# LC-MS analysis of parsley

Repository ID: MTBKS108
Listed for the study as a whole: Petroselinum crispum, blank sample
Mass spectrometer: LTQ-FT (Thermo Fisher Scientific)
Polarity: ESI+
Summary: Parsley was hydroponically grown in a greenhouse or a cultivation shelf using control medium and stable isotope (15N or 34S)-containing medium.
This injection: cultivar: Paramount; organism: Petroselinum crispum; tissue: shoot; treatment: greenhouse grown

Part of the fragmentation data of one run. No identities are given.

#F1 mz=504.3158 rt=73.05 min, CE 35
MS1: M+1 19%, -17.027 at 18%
<pre>
174.9530|6.8
232.9545|6.6
307.2605|24.4
325.0188|65.1
387.1720|11.4
423.0316|5.4
441.0607|9.3
469.2151|100.0
486.1713|24.8
487.0108|52.7
</pre>

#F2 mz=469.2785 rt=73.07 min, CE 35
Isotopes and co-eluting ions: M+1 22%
<pre>
159.0066|9.5
215.1308|26.3
233.1054|18.2
307.2346|100.0
323.1481|19.1
341.2387|18.4
377.3591|13.0
415.3210|23.4
433.3705|20.8
451.3125|42.9
</pre>

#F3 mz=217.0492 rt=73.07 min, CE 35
<pre>
173.0515|13.7
189.0989|3.8
201.9708|100.0
</pre>

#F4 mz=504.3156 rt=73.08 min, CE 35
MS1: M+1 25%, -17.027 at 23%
<pre>
215.1944|5.8
233.1013|12.5
324.6576|9.0
325.2914|41.0
387.0666|10.2
444.1682|4.9
469.1526|100.0
485.5017|4.4
486.4096|37.4
487.0199|35.0
</pre>

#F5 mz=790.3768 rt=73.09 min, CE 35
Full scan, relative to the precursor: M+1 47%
<pre>
289.0262|100.0
355.0717|77.6
403.9976|78.2
474.3307|58.6
547.3532|67.9
604.3972|61.6
616.0189|71.6
628.4363|64.8
746.2503|73.2
772.5394|62.9
</pre>

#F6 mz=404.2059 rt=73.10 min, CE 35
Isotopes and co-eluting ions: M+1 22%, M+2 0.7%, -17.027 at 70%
<pre>
136.9883|3.0
215.1417|3.2
317.2981|3.3
343.2139|3.3
356.2904|7.7
387.1700|47.9
388.0689|100.0
389.2262|4.5
390.2181|4.2
395.8791|3.8
</pre>

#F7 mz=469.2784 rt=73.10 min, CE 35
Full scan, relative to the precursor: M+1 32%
<pre>
213.1347|10.0
215.2667|30.6
233.1845|12.4
305.3204|9.0
307.1953|100.0
323.1974|12.1
341.2917|11.9
415.2578|28.4
433.3285|19.8
451.2063|36.8
</pre>

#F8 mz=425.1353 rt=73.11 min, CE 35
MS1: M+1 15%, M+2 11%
<pre>
263.1585|29.4
277.0143|29.8
325.2386|25.3
331.3712|24.5
365.2957|100.0
366.9476|71.1
382.1315|29.8
384.6603|23.1
406.4235|66.5
407.2321|88.3
</pre>

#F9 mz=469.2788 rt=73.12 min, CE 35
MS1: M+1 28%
<pre>
159.1816|11.9
213.0652|10.0
215.2704|32.3
233.2570|16.6
307.2696|100.0
323.3054|15.7
341.3132|14.8
415.3104|26.5
433.2877|19.0
451.3454|32.7
</pre>

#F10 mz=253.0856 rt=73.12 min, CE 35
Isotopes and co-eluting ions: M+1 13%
<pre>
128.9793|8.9
150.9281|100.0
168.9314|3.0
179.0209|4.6
182.1009|3.8
197.1299|11.1
217.0522|5.5
225.2114|6.3
235.2009|5.7
238.1006|18.6
</pre>

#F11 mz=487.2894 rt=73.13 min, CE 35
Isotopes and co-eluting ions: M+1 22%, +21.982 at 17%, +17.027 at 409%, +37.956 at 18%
<pre>
223.2172|7.3
325.4022|10.2
327.2374|8.9
377.2060|9.1
394.9792|9.4
441.0626|100.0
443.4762|7.3
465.5445|8.0
469.3270|65.7
470.4054|8.4
</pre>

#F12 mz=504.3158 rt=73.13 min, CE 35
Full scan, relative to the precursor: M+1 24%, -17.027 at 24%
<pre>
253.1310|8.1
263.1103|9.5
301.1263|100.0
308.2121|8.1
375.4340|8.4
445.0951|11.7
462.2776|6.1
470.4121|31.2
487.1508|35.2
487.9539|19.7
</pre>

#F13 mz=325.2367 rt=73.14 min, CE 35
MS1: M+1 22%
<pre>
135.0747|7.5
149.0697|5.5
205.2026|6.7
215.2620|46.7
233.1238|100.0
235.1064|3.7
251.2304|9.7
268.1191|44.5
269.1549|20.2
307.1733|56.9
</pre>

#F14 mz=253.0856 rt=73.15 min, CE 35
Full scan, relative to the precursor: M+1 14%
<pre>
102.9577|2.5
105.0025|2.5
128.9359|9.7
150.9299|100.0
151.9975|5.2
197.0450|8.2
225.1069|8.9
235.1003|6.3
238.1393|17.8
239.2238|2.3
</pre>

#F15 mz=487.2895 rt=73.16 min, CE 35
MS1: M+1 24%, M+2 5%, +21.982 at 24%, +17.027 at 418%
<pre>
271.1255|10.3
391.3674|13.2
399.2910|9.4
415.1964|15.0
427.4627|8.2
433.4214|19.6
441.1552|65.7
451.5462|22.0
467.8211|10.3
469.3066|100.0
</pre>

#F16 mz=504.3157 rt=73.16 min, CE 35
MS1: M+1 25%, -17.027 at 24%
<pre>
282.9834|9.7
291.1648|9.8
301.1753|100.0
325.2350|12.8
335.2098|9.3
403.3600|10.1
431.2444|14.9
445.3134|19.8
470.1906|36.8
487.4557|47.3
</pre>

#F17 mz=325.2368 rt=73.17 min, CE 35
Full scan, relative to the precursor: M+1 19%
<pre>
135.1188|6.7
149.0740|5.1
205.2118|4.8
215.1624|48.0
233.1635|100.0
251.2451|9.7
268.1404|54.8
269.1360|20.1
289.1890|3.8
307.2288|50.0
</pre>

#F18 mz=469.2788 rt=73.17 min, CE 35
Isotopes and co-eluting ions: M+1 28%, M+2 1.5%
<pre>
215.2017|20.1
216.2694|34.2
234.1140|24.2
276.2715|15.5
308.2477|100.0
324.2315|25.6
342.2716|20.0
416.2846|54.7
434.3255|46.7
452.2807|76.7
</pre>

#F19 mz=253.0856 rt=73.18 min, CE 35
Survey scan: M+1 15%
<pre>
122.9726|2.7
129.0278|7.6
151.0077|100.0
152.0388|5.6
167.1550|3.4
185.1889|3.6
197.1640|5.8
225.1087|7.9
235.1703|3.4
238.0932|9.5
</pre>

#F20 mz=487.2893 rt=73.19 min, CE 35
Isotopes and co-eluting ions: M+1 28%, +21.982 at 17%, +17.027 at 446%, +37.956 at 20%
<pre>
323.3704|10.4
377.3808|10.4
391.2711|9.4
395.2678|31.3
413.1219|11.7
415.2641|11.5
441.1624|40.0
451.2178|12.9
460.4596|11.6
469.3827|100.0
</pre>

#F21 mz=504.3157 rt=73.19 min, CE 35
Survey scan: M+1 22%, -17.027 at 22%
<pre>
301.1611|100.0
324.8273|12.7
326.0796|20.7
345.2102|8.3
384.0532|8.7
401.2063|8.2
470.3630|65.6
473.4099|14.2
487.4285|70.3
488.2626|12.2
</pre>

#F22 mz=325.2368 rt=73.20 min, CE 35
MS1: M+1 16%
<pre>
135.0707|6.0
149.0662|5.4
205.2477|5.4
215.1625|49.5
233.1302|100.0
235.2366|4.6
251.1860|9.4
268.1385|31.1
269.2515|12.5
307.2168|57.2
</pre>

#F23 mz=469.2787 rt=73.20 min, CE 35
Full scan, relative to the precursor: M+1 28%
<pre>
215.2137|22.0
216.2194|28.1
306.3513|12.9
307.2532|33.2
308.2249|100.0
324.3615|13.5
342.3841|17.0
416.3572|33.8
434.2453|25.7
452.3328|60.1
</pre>

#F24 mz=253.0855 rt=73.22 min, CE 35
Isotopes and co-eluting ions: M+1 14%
<pre>
128.9796|9.5
150.9262|100.0
152.0005|52.5
180.0644|4.5
197.1480|3.8
198.1678|3.9
225.1866|7.7
226.1660|5.3
238.1251|11.0
239.1290|9.2
</pre>

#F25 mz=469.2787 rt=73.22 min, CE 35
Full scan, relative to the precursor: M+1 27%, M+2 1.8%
<pre>
215.0319|14.7
216.1811|16.6
233.1596|10.4
234.2339|12.5
307.2694|29.7
308.3369|100.0
342.2615|12.8
416.3848|28.7
434.3192|23.7
452.3638|35.5
</pre>

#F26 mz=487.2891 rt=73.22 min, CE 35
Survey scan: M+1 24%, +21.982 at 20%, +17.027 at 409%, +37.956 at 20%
<pre>
339.1044|14.0
382.3917|12.5
396.1606|43.1
432.2630|22.4
439.2521|24.0
442.2091|26.6
452.1468|23.2
469.8936|76.1
470.5261|35.9
471.3898|100.0
</pre>

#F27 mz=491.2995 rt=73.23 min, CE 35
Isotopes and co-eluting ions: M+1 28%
<pre>
146.9682|11.7
165.0658|2.3
217.1131|6.2
221.1859|3.1
235.1393|4.0
271.1383|2.6
291.3599|3.8
309.2957|38.6
327.3625|41.9
473.2746|100.0
</pre>

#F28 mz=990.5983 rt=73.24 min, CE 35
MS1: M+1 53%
<pre>
681.5549|12.2
693.7207|5.7
723.0424|6.0
733.7761|6.4
739.5044|45.4
762.6487|6.1
809.8054|9.7
828.1891|100.0
901.1670|11.8
972.4741|12.3
</pre>

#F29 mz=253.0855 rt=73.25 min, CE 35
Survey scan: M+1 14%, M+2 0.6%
<pre>
128.9353|12.0
130.0022|5.8
151.0193|100.0
151.9136|41.1
168.0414|5.0
198.1785|5.6
225.0407|9.4
226.0352|9.5
238.0869|15.6
239.1036|15.9
</pre>

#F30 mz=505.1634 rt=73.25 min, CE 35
<pre>
215.0847|15.0
233.1758|15.2
253.0586|37.8
301.0675|58.8
307.3241|20.9
325.2178|65.3
469.3556|100.0
470.2755|40.0
486.3848|54.1
487.2717|44.8
</pre>

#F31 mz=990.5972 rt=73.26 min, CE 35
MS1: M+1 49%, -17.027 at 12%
<pre>
558.6268|22.0
569.2505|17.6
643.5314|20.7
739.2668|18.2
749.7651|16.9
828.3696|100.0
834.1793|23.7
930.2512|39.6
936.4695|28.5
972.5701|18.0
</pre>

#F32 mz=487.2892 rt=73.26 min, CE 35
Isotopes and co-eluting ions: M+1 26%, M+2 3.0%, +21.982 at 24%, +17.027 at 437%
<pre>
260.9376|23.4
280.2349|28.6
299.2399|29.7
303.2955|26.6
331.0781|21.6
386.3187|43.5
396.2824|54.5
409.4030|24.3
441.9796|46.6
452.3842|100.0
</pre>

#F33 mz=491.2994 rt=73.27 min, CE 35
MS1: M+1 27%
<pre>
146.9003|12.5
217.2499|5.1
221.0523|7.2
235.2418|9.0
253.2034|6.1
271.0403|3.5
291.3543|4.3
309.3240|54.3
327.3342|52.6
473.3311|100.0
</pre>

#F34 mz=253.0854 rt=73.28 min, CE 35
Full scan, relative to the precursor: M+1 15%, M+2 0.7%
<pre>
128.9634|12.8
129.9585|3.6
150.9614|100.0
152.0397|35.8
167.2056|4.2
196.9975|4.1
225.1511|5.8
226.0679|7.6
238.1167|12.8
239.1886|10.0
</pre>

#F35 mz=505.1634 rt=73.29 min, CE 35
<pre>
233.2345|17.2
253.1125|59.9
301.0466|57.1
307.2086|14.0
325.1897|37.6
326.2122|35.5
469.1889|100.0
470.3178|42.9
486.5826|50.6
487.3450|22.5
</pre>

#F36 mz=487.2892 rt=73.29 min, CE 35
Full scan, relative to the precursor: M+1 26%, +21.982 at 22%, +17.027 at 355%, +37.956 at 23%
<pre>
259.1519|16.2
354.4313|20.1
388.7478|22.3
396.4698|18.2
412.2430|17.2
439.1772|25.9
442.0275|22.3
444.6793|14.3
470.2781|100.0
471.1335|24.0
</pre>

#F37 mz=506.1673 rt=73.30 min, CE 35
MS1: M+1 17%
<pre>
147.1209|2.9
229.1798|2.3
253.2400|5.3
254.2159|5.1
263.2362|100.0
307.2396|7.0
425.2325|5.5
446.3241|3.0
470.4378|4.3
488.5234|2.8
</pre>

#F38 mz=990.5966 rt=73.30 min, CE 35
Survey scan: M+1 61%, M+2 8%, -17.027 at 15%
<pre>
558.0047|37.7
657.0762|55.5
698.2537|100.0
790.3484|26.6
810.2042|36.1
827.9960|70.1
828.6111|74.3
838.7080|37.8
930.2393|51.7
972.6997|90.4
</pre>

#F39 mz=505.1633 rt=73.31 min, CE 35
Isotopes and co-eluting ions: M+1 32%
<pre>
232.9760|7.7
234.1057|7.8
253.0525|100.0
301.1451|47.8
325.2796|23.9
469.0934|21.1
470.1872|51.5
486.1574|14.4
487.1165|23.4
487.9009|15.0
</pre>

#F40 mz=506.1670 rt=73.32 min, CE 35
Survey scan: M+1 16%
<pre>
253.0271|6.0
254.1354|7.5
263.0829|100.0
263.7223|23.3
301.1407|2.7
302.0597|6.3
307.3163|10.1
425.1730|9.4
425.8091|3.2
488.5816|9.3
</pre>

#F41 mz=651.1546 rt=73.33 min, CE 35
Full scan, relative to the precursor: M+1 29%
<pre>
271.0444|100.0
403.1781|2.5
433.1280|6.0
475.1413|4.1
519.0386|63.8
524.4530|2.4
565.0543|5.4
</pre>

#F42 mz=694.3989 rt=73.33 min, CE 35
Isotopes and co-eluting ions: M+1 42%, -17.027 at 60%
<pre>
243.2626|13.6
261.3198|23.6
279.1387|8.5
353.2895|100.0
424.1707|12.1
506.3279|13.5
514.9139|29.1
634.2241|7.9
675.7104|24.0
676.5622|38.7
</pre>

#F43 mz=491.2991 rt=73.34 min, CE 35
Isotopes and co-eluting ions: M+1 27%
<pre>
146.9855|8.2
217.2004|3.6
221.0145|5.4
235.2764|5.5
252.9869|6.1
271.0998|4.9
291.1468|6.8
309.2854|39.3
327.3625|46.7
473.2238|100.0
</pre>

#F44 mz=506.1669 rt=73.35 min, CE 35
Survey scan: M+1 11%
<pre>
147.0787|11.1
253.0523|7.5
253.9350|22.5
263.2427|100.0
302.0969|9.7
307.1778|8.5
425.1959|18.2
446.3616|6.2
487.5366|6.9
488.4625|22.4
</pre>

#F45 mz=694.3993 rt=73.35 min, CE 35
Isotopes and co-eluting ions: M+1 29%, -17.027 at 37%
<pre>
243.1023|15.4
272.0889|9.1
335.1603|15.6
353.1586|100.0
497.4349|18.2
515.0193|21.9
517.3105|8.8
522.5775|9.1
675.2399|9.4
676.4327|40.8
</pre>

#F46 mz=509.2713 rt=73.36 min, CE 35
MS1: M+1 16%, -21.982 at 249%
<pre>
185.1354|25.9
202.9850|98.4
259.0707|91.3
347.3146|100.0
391.4005|11.1
451.3846|17.2
453.2678|25.9
473.4135|10.4
490.8070|20.5
491.4592|26.2
</pre>

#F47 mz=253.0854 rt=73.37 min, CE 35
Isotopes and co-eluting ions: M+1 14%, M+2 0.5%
<pre>
128.9526|10.8
129.9163|11.5
150.9950|60.3
151.9848|100.0
153.0393|62.2
198.0871|8.4
227.0882|14.1
237.1660|12.7
239.0931|10.0
240.1391|29.4
</pre>

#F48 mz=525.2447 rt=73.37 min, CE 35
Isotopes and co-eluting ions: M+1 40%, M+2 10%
<pre>
277.2264|17.0
353.2440|25.3
367.3901|35.7
390.3665|20.1
399.4872|100.0
408.6731|19.6
423.3582|23.7
464.8636|54.4
467.3611|92.1
507.4811|99.8
</pre>

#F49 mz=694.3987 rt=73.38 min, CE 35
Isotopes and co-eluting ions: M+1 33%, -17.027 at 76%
<pre>
243.2123|22.6
261.1664|23.1
353.3038|100.0
497.2079|23.0
506.5172|10.9
514.0608|14.6
514.9233|10.3
659.3911|24.3
675.5741|30.5
676.5318|33.1
</pre>

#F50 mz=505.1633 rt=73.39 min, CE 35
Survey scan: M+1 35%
<pre>
237.0344|58.0
253.0443|44.7
254.1751|100.0
307.1654|34.1
419.3145|41.1
433.0774|47.2
449.4915|36.6
463.2677|27.8
484.3199|30.4
489.3231|87.9
</pre>

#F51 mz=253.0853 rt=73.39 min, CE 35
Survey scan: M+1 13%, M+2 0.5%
<pre>
130.0071|12.8
150.9369|48.1
151.9755|97.2
152.9503|100.0
199.1689|7.5
226.2376|9.0
227.1661|18.1
237.1851|11.8
239.0773|15.1
240.0651|29.6
</pre>

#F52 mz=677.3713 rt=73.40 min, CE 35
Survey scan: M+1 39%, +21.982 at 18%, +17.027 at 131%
<pre>
397.1409|67.6
424.9149|71.1
515.2713|100.0
524.6674|46.9
543.1647|46.5
555.3565|42.2
589.3751|77.6
633.6774|49.2
647.3477|54.7
658.8267|65.5
</pre>

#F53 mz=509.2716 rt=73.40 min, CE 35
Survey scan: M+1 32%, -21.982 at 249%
<pre>
185.0790|25.0
203.0249|72.9
259.0276|100.0
347.1758|55.8
351.2461|10.4
449.1109|10.6
451.1398|9.6
455.2168|8.2
473.3637|9.5
491.1325|36.2
</pre>

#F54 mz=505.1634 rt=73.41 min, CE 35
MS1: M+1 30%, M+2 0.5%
<pre>
253.0770|44.3
255.1535|84.2
298.9940|24.9
307.1848|47.5
381.3296|27.9
399.0023|35.8
447.2570|29.5
449.4363|75.3
461.1544|34.9
489.4004|100.0
</pre>

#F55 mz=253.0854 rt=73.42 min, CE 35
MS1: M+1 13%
<pre>
129.9578|14.8
131.0286|7.8
150.9920|53.8
151.9938|100.0
152.9384|98.9
199.1282|5.1
227.1396|12.0
238.0445|5.4
239.0790|11.8
240.0308|32.4
</pre>

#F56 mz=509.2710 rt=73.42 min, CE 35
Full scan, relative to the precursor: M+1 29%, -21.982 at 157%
<pre>
185.0898|21.5
203.1259|100.0
259.1360|73.8
337.1024|15.4
347.3041|88.8
395.1337|9.9
449.2473|24.7
451.1158|11.2
490.2714|14.3
491.2590|47.2
</pre>

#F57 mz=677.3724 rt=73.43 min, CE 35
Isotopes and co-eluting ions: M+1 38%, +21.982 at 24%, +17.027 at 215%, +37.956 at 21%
<pre>
406.9796|36.0
425.2936|51.8
487.1866|37.1
515.4303|100.0
516.2605|66.8
543.0889|78.2
550.9559|41.4
560.9864|93.9
658.9849|95.4
659.7933|60.4
</pre>

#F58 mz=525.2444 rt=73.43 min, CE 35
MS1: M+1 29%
<pre>
363.3005|11.7
367.2112|18.6
399.2355|100.0
412.7631|13.8
418.9737|13.1
436.8518|11.6
448.5447|11.3
465.0497|25.6
506.5271|11.9
507.2936|36.9
</pre>

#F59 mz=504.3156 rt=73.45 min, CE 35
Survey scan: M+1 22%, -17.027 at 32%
<pre>
306.2431|19.6
320.0429|31.0
356.1876|43.6
385.8877|41.6
424.3349|22.6
426.0125|29.7
431.6606|16.6
432.3306|21.0
487.0135|100.0
487.7797|64.3
</pre>

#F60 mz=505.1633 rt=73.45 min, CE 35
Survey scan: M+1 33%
<pre>
253.0160|17.5
254.1015|33.0
263.2296|100.0
265.2710|9.2
419.0403|12.1
433.0777|11.2
447.3834|13.5
461.3900|12.2
471.3837|10.6
489.2668|72.6
</pre>

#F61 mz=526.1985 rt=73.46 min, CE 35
<pre>
340.2508|15.5
346.2027|8.4
353.2994|20.6
399.2252|89.9
399.9342|100.0
464.1857|9.4
465.8701|13.4
467.3304|18.2
468.3462|14.4
508.4273|39.7
</pre>

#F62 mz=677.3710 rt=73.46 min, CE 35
<pre>
260.8632|28.1
271.1744|41.6
485.3433|24.5
543.3842|24.7
545.1459|43.9
547.2086|28.7
551.2812|42.7
589.3404|26.3
619.4967|55.0
659.4858|100.0
</pre>

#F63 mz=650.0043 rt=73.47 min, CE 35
<pre>
271.0699|8.8
325.9829|3.6
352.0401|10.5
398.0959|100.0
501.1019|3.8
524.1107|22.9
603.2009|3.6
603.9937|14.7
631.5558|7.4
632.5463|2.8
</pre>

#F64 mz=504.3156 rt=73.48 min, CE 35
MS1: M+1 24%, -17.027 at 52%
<pre>
251.1346|15.6
300.2241|25.9
305.3538|18.6
362.1763|26.9
368.2347|40.5
398.2316|44.7
403.4413|12.4
459.1814|20.7
460.0803|100.0
486.1971|36.8
</pre>

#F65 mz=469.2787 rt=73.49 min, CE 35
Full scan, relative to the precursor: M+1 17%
<pre>
187.2426|9.3
215.1847|19.0
231.1810|8.8
305.2554|9.0
307.1662|100.0
323.2188|13.0
341.2571|15.6
415.3145|27.1
433.3823|20.1
451.2372|31.5
</pre>

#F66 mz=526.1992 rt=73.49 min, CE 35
<pre>
399.0806|100.0
399.9383|84.4
400.7191|23.1
408.8048|13.2
414.1135|9.5
420.2123|15.0
427.4379|14.2
467.4470|16.9
507.5284|11.5
509.2403|20.0
</pre>

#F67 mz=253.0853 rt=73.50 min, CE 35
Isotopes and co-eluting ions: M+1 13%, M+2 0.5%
<pre>
128.9788|10.5
150.9415|100.0
152.0245|2.3
166.9472|2.4
182.1803|2.3
185.0353|3.4
196.8149|2.3
225.0988|13.6
238.1638|13.0
251.2806|3.8
</pre>

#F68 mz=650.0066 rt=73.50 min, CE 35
<pre>
271.1366|11.7
293.0132|5.7
352.0198|17.3
397.9830|100.0
475.0925|4.4
524.0913|40.2
603.9296|16.3
616.3005|4.4
631.3266|7.1
632.5329|3.8
</pre>

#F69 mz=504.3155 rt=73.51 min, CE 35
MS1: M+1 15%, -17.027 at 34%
<pre>
191.9889|11.1
332.1813|29.2
335.2575|100.0
431.2163|31.7
432.5089|39.5
445.0537|27.2
459.2710|21.3
460.7411|24.6
</pre>

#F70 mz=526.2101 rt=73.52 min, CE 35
<pre>
287.3590|6.4
318.2065|6.3
398.9355|22.2
399.8434|100.0
400.7498|6.0
408.0397|10.4
422.0817|5.3
465.4861|5.3
478.2177|9.6
508.4236|16.0
</pre>

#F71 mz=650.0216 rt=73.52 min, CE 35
<pre>
308.0770|4.7
337.2807|2.9
352.1155|11.6
397.3553|9.5
398.0663|100.0
524.1010|39.9
591.2553|2.9
604.0069|13.9
631.2999|6.3
632.2628|6.2
</pre>

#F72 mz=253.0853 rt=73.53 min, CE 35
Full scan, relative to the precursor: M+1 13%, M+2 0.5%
<pre>
103.1169|3.0
129.0315|8.7
151.0272|100.0
152.0459|3.3
167.0574|5.0
185.0533|3.0
197.2207|3.7
225.1336|16.1
238.1253|18.6
239.1284|3.3
</pre>

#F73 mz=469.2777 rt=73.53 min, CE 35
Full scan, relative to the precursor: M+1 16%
<pre>
187.0221|12.7
215.1694|29.6
233.1487|23.5
307.2974|100.0
323.2484|11.5
341.2414|18.2
373.3253|11.8
415.1458|36.7
433.2687|13.1
451.2442|37.0
</pre>

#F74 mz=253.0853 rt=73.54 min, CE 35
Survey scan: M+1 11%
<pre>
128.9447|9.5
151.0531|100.0
165.0197|4.8
182.1898|2.7
185.1298|4.1
197.1134|5.3
225.1140|8.4
226.0305|4.9
238.0976|18.0
239.2134|3.7
</pre>

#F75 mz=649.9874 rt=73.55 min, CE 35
<pre>
271.1109|15.2
308.0145|3.8
352.0551|14.8
397.4075|7.5
398.1158|100.0
524.1133|35.4
603.8505|19.5
605.1910|3.2
631.1212|13.0
632.2087|3.1
</pre>

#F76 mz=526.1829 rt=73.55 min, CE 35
<pre>
392.2664|5.2
399.0972|40.7
399.9863|100.0
400.8538|7.5
449.3569|8.8
464.9714|10.7
467.1847|10.0
481.4656|6.7
507.9179|37.1
508.9990|14.8
</pre>

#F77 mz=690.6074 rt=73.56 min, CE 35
<pre>
252.9440|29.2
323.8161|29.5
365.7321|28.1
470.6901|28.1
480.8567|28.0
540.2519|35.1
601.1199|32.2
646.2156|47.2
672.1016|100.0
673.2126|35.7
</pre>

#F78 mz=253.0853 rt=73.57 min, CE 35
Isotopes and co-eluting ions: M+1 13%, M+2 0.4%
<pre>
128.9343|7.4
141.1299|2.2
151.0400|100.0
151.8913|2.4
154.9630|4.5
197.1022|5.6
225.1394|5.5
238.1154|24.1
239.1775|3.1
251.0382|2.6
</pre>

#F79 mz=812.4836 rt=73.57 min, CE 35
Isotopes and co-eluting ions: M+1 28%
<pre>
234.8435|47.5
251.0096|32.6
263.0970|31.3
278.8545|92.1
322.9202|100.0
367.1899|37.3
499.3730|34.8
650.4928|28.6
685.7614|46.5
776.3880|32.0
</pre>

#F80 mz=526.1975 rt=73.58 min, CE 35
<pre>
149.1680|10.5
253.1294|9.9
337.3397|16.0
379.7026|10.2
400.3107|100.0
439.7286|15.3
480.0399|10.8
507.6684|10.3
508.4954|18.5
517.1458|16.7
</pre>

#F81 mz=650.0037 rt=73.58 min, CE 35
<pre>
271.0627|3.9
307.9513|2.5
352.0871|10.7
398.0080|100.0
524.1770|36.1
603.3264|2.9
604.0281|17.8
622.1232|3.0
631.3486|4.8
632.3609|2.7
</pre>

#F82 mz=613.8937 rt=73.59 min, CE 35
<pre>
315.2822|20.9
362.1219|30.2
403.4359|21.8
511.3914|21.1
553.5412|31.8
568.1973|72.4
569.3262|39.8
592.6739|28.3
595.1836|100.0
595.9029|28.8
</pre>

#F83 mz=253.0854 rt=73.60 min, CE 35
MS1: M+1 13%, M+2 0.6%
<pre>
129.0222|10.5
150.9094|100.0
152.0213|4.0
197.0949|3.8
224.7883|3.0
238.0787|18.2
</pre>

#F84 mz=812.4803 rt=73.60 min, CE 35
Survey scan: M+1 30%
<pre>
251.0104|100.0
278.8958|44.2
323.0558|81.0
367.1644|58.2
454.9727|37.9
498.7756|30.5
559.6552|42.6
586.7001|57.9
683.1678|35.4
685.3267|37.3
</pre>

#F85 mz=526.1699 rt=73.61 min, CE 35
<pre>
353.3116|8.0
395.2819|7.3
399.0159|54.9
400.0601|100.0
400.7396|17.8
414.7438|9.4
480.0211|8.5
495.4706|6.8
507.9890|17.2
509.1780|23.4
</pre>

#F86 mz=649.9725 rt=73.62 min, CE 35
<pre>
271.1333|7.2
307.9681|5.6
352.0610|9.7
397.3745|10.1
397.9979|100.0
524.1394|34.6
603.4474|7.8
604.0760|17.8
621.9864|3.6
631.4524|8.9
</pre>

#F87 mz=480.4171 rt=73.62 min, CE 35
<pre>
279.2767|21.1
303.1127|19.8
311.9949|21.6
337.4098|21.2
423.4734|100.0
433.7135|20.3
448.3947|20.3
452.0391|17.8
462.2515|46.0
463.3270|32.7
</pre>

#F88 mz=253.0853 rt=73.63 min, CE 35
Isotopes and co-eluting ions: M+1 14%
<pre>
128.9772|8.9
129.9400|4.5
150.9739|100.0
152.0368|35.2
166.9906|4.7
197.0204|4.5
225.1298|6.2
226.0533|4.2
238.0568|12.3
239.1362|11.7
</pre>

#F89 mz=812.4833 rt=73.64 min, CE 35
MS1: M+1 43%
<pre>
234.9016|53.6
251.1329|70.6
263.0406|31.1
279.0458|100.0
338.9365|40.3
350.9719|39.5
367.0411|42.2
588.3524|40.8
684.8578|42.8
776.5978|73.6
</pre>

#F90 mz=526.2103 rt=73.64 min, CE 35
<pre>
398.4606|27.6
399.1343|100.0
399.7920|27.9
409.4907|17.0
437.3024|27.0
466.2288|20.0
467.3618|22.9
507.5012|22.4
508.2856|55.5
509.1183|26.2
</pre>

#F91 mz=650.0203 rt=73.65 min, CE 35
<pre>
271.1084|5.5
311.2097|2.3
326.1218|3.1
352.0811|12.9
398.0712|100.0
502.2678|2.5
524.1227|28.2
603.9642|15.9
631.4118|4.5
</pre>

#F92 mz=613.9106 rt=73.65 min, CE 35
<pre>
362.3405|66.8
442.2286|31.8
455.3279|63.3
464.3629|31.6
469.3586|36.9
525.4161|38.5
553.2917|48.2
567.5406|41.4
595.4013|100.0
596.3598|45.2
</pre>

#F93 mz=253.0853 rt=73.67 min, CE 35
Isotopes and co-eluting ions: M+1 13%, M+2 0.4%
<pre>
129.0427|10.3
129.9483|4.9
151.0048|100.0
152.0198|40.5
167.1699|3.1
197.2262|6.0
225.2342|5.1
226.2001|7.5
238.0845|5.8
239.2037|9.5
</pre>

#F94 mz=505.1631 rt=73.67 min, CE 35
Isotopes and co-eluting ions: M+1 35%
<pre>
253.2029|81.8
271.2823|15.2
301.2083|100.0
343.1823|13.1
389.4723|15.9
399.4089|11.8
431.1880|12.7
440.3524|16.7
447.3611|23.0
487.3520|33.3
</pre>

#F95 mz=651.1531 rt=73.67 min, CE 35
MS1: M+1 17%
<pre>
271.0265|100.0
399.0656|3.2
432.9996|4.3
475.1927|3.6
519.1796|60.9
524.4599|36.2
565.0370|4.3
</pre>

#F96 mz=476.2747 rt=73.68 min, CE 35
<pre>
335.2693|100.0
458.2216|4.9
</pre>

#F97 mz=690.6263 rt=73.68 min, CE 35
<pre>
437.2498|24.3
489.4867|22.9
535.2685|25.7
545.2512|22.3
574.3755|20.5
609.1595|43.2
617.9170|25.0
646.0481|87.1
658.4288|24.1
672.3766|100.0
</pre>

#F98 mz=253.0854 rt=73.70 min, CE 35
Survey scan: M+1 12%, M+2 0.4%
<pre>
128.9765|8.8
150.9458|100.0
151.9951|25.3
179.1718|3.9
185.0336|3.5
197.2123|3.8
225.1785|3.4
226.1233|7.0
238.1602|13.9
239.0947|9.8
</pre>

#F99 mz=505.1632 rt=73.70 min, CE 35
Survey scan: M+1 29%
<pre>
166.1032|9.5
203.1850|7.8
253.1372|36.7
270.9330|10.9
301.0528|100.0
307.1797|8.1
445.0539|10.0
447.4671|18.2
463.3425|7.7
487.3387|62.6
</pre>

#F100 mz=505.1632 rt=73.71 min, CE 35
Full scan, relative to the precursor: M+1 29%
<pre>
253.1516|100.0
254.0510|59.1
301.1883|18.3
302.1108|7.9
327.2515|11.8
421.8364|9.6
432.2567|8.8
447.3224|9.7
469.9495|10.2
488.2568|26.7
</pre>

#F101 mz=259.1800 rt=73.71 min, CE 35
<pre>
144.0094|100.0
161.0055|59.3
242.2311|42.4
</pre>

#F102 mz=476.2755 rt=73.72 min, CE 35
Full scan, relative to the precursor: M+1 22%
<pre>
335.2437|100.0
458.2411|4.5
</pre>

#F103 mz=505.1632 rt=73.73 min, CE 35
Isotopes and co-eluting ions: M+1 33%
<pre>
253.1958|29.9
301.1509|88.3
387.4321|15.3
401.1884|21.5
417.2373|17.2
447.1867|27.1
451.7779|20.0
461.1974|17.1
473.3161|18.9
487.4062|100.0
</pre>

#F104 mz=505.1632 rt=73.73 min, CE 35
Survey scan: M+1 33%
<pre>
169.0830|9.7
253.2274|100.0
254.1539|95.1
302.1198|23.6
380.4182|15.0
434.3424|11.6
444.2693|14.3
446.3095|19.5
487.2399|29.9
488.3022|33.1
</pre>

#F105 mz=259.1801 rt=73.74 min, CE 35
<pre>
144.0411|100.0
160.9732|75.4
242.1958|48.4
</pre>

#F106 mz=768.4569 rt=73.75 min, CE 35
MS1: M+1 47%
<pre>
219.0743|33.2
234.9390|96.9
251.0845|59.5
262.9788|100.0
306.9932|35.8
323.0484|51.9
367.1100|39.7
411.1968|27.0
732.4067|44.1
733.1089|28.7
</pre>

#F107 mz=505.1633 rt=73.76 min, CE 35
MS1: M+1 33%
<pre>
253.0842|56.5
254.2929|100.0
301.0073|18.0
302.1043|45.1
325.0262|19.6
398.0910|23.7
471.0134|19.0
481.1955|15.5
488.2169|41.4
489.1740|16.1
</pre>

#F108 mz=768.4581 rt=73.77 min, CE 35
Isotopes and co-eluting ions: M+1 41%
<pre>
235.0169|73.3
250.9576|100.0
263.1355|99.9
278.8865|72.9
323.0289|79.7
350.9110|38.9
366.9778|59.2
454.9332|41.9
732.0439|27.2
732.9841|39.2
</pre>

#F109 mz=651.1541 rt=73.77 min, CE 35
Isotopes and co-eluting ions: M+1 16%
<pre>
271.0090|100.0
403.1351|2.3
433.0818|4.0
475.1136|3.1
519.0922|58.1
524.8087|7.8
565.0372|6.5
</pre>

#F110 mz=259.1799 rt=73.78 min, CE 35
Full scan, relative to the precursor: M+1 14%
<pre>
144.1001|100.0
161.0729|71.3
242.0945|37.1
</pre>

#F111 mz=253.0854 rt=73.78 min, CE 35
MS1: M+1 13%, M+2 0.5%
<pre>
129.0324|8.1
130.0610|15.9
130.9567|7.7
150.8832|42.5
151.9534|89.5
152.9694|100.0
226.8205|14.1
237.1184|16.4
239.1695|9.8
240.1528|32.4
</pre>

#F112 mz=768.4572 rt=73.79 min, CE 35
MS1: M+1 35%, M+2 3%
<pre>
234.8918|100.0
251.0754|88.2
263.0743|81.2
278.9196|89.2
294.9783|33.5
322.9998|73.4
366.9095|39.7
411.0107|35.2
455.1523|31.9
732.3527|36.2
</pre>

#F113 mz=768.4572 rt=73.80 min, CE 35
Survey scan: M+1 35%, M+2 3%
<pre>
234.9346|71.8
251.0415|31.9
252.1546|67.5
262.8672|56.5
264.0346|53.2
279.0398|64.5
322.8817|100.0
324.1777|33.4
410.8978|61.7
733.5013|33.3
</pre>

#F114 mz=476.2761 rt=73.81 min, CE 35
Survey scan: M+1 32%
<pre>
272.0458|3.1
335.2252|100.0
458.2286|4.2
</pre>

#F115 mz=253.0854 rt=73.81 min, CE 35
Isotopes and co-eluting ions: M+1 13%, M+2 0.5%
<pre>
128.9586|12.5
130.0082|14.1
150.9321|74.8
151.9037|100.0
153.0361|65.1
226.1661|10.7
227.2842|14.7
237.2118|12.6
239.0726|13.8
240.1987|18.7
</pre>

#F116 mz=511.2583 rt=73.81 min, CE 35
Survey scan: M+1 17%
<pre>
253.0493|81.4
259.2205|39.5
277.1130|26.3
347.0319|29.5
381.2292|32.5
410.9364|33.0
423.2998|53.2
451.3742|26.9
465.0911|44.2
493.2864|100.0
</pre>

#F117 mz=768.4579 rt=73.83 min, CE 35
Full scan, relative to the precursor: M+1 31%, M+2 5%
<pre>
234.9624|100.0
251.0423|69.9
252.0789|51.5
263.9911|57.4
278.8638|95.5
322.9010|61.0
324.0071|52.6
366.8126|81.4
368.1687|48.6
732.9556|53.7
</pre>

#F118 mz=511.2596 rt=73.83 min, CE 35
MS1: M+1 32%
<pre>
253.0093|54.3
267.1003|23.3
309.1850|25.2
341.2630|18.7
423.3209|40.3
449.3130|21.4
451.2943|69.0
453.4249|33.7
466.8068|49.6
493.1746|100.0
</pre>
